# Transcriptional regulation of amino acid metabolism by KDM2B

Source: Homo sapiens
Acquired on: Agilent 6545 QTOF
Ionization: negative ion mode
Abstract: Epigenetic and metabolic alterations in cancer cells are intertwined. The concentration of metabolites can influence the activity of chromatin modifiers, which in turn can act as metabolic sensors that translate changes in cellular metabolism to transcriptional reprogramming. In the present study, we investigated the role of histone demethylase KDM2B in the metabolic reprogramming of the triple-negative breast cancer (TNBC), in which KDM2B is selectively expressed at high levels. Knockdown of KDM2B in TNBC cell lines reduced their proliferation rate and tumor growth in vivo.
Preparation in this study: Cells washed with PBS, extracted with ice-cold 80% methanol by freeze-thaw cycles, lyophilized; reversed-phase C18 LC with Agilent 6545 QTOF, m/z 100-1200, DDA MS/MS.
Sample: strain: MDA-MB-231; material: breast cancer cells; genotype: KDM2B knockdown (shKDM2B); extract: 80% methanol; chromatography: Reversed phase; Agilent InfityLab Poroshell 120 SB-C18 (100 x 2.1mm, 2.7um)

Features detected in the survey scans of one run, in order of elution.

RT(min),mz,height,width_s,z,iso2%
5.00,429.1542,1.5e5,4,1,-
5.00,333.0402,1.0e5,4,1,-
5.00,301.0598,9.5e4,4,-,-
5.00,190.0179,8.5e4,5,-,-
5.00,349.0132,5.8e4,5,1,-
5.00,188.0215,5.5e4,39,-,-
5.00,287.0445,4.6e4,4,-,-
5.00,443.1489,4.5e4,4,1,-
5.01,147.0288,1.2e5,266,-,-
5.01,401.1122,6.9e4,5,1,29
5.01,189.0179,5.5e4,32,-,-
5.02,243.0444,2.6e5,4,1,-
5.02,231.0870,1.2e5,75,-,-
5.04,133.0301,9.8e4,235,-,-
5.05,364.1519,1.2e5,4,-,-
5.06,144.0338,6.4e4,26,-,-
5.08,293.1505,2.4e5,4,1,-
5.08,268.0828,6.7e4,4,-,-
5.08,401.1682,4.9e4,4,1,-
5.08,534.2311,4.5e4,4,1,-
5.10,129.0545,2.6e5,8,-,-
5.10,163.0408,1.3e5,196,-,-
5.10,146.0255,5.0e4,51,-,-
5.11,229.1554,2.3e5,4,1,-
5.11,422.1929,5.2e4,4,1,-
5.12,271.0859,1.0e5,4,1,-
5.17,345.1783,1.4e5,4,1,-
5.18,232.0643,1.2e5,10,-,-
5.19,249.0378,4.8e4,3,-,-
5.19,190.0009,4.6e4,9,-,-
5.20,390.1336,5.5e4,4,1,-
5.21,272.1620,4.7e4,4,-,-
5.21,350.1726,4.4e4,4,1,-
5.21,195.8100,4.2e5,35,-,-
5.21,301.0959,1.2e5,4,1,32
5.21,318.1669,1.2e5,4,1,-
5.21,308.1386,6.8e4,4,-,-
5.22,201.8014,5.3e4,36,-,-
5.23,199.8042,2.5e5,36,-,-
5.24,504.2141,2.3e5,4,1,4
